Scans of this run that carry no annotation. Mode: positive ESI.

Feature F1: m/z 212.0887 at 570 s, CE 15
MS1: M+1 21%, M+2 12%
98.0787 46
113.1056 31
123.9538 26
137.1060 78
138.9455 100

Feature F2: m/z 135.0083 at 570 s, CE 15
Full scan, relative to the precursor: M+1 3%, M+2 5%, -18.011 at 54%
58.9104 33
59.0419 44
77.9966 100
78.9821 44
82.0340 100
88.8920 70
92.0349 77
118.9310 56
120.9758 51
132.8233 33

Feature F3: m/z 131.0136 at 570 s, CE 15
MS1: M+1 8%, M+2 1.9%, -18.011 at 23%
78.9848 59
92.9973 39
112.6739 55
114.0022 100

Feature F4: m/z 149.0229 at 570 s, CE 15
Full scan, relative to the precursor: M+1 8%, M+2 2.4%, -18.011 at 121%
62.9886 27
77.0070 52
95.0188 22
103.0218 100
134.0035 33

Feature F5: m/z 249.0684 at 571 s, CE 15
78.9828 37
85.0745 42
111.0893 71
150.9127 36
171.0182 36
180.9610 55
231.0609 100

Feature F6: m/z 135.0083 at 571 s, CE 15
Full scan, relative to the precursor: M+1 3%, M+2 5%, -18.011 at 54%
78.9849 100
81.7611 61
91.0208 78
104.1148 45

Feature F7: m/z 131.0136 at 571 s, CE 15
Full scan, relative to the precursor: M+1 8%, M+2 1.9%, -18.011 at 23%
51.0388 44
62.9887 100
62.9919 86
97.0752 68
113.0048 50
113.1079 53

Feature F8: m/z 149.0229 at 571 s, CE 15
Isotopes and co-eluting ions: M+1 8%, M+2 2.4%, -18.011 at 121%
88.0757 45
102.9856 71
104.1157 39
132.9935 39
136.0862 100

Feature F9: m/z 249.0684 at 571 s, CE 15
97.0755 73
114.0080 40
166.0281 35
193.0383 50
195.1505 80
201.9454 100
202.9787 62
229.0603 52
237.2488 55
249.0654 50

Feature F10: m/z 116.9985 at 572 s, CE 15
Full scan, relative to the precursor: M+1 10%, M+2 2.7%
89.0064 100
97.0492 86
100.0403 55
105.0315 86

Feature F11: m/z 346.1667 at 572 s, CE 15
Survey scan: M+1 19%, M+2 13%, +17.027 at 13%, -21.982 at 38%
77.0370 4
78.9847 10
111.0909 8
122.0815 4
122.9544 28
138.9488 16
140.9637 4
146.9541 8
151.1070 16
156.9591 6
162.9831 11
164.9658 5
165.1216 8
172.9702 5
190.9789 11
200.9989 6
219.0087 14
238.0951 5
261.0535 8
328.1472 5
328.1565 21
346.1662 100

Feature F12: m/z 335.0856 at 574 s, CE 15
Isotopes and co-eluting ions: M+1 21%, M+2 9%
78.9836 15
79.0528 7
116.9981 10
120.9394 7
122.9528 27
138.9488 100
140.9481 8
140.9625 8
148.9704 9
156.9586 23
159.0471 7
162.9827 16
164.9625 23
176.9974 8
180.9921 11
190.9777 28
191.9788 6
194.9721 13
200.9973 27
219.0084 55
261.0528 30
262.0538 11

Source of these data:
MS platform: Waters SYNAPT G2-S
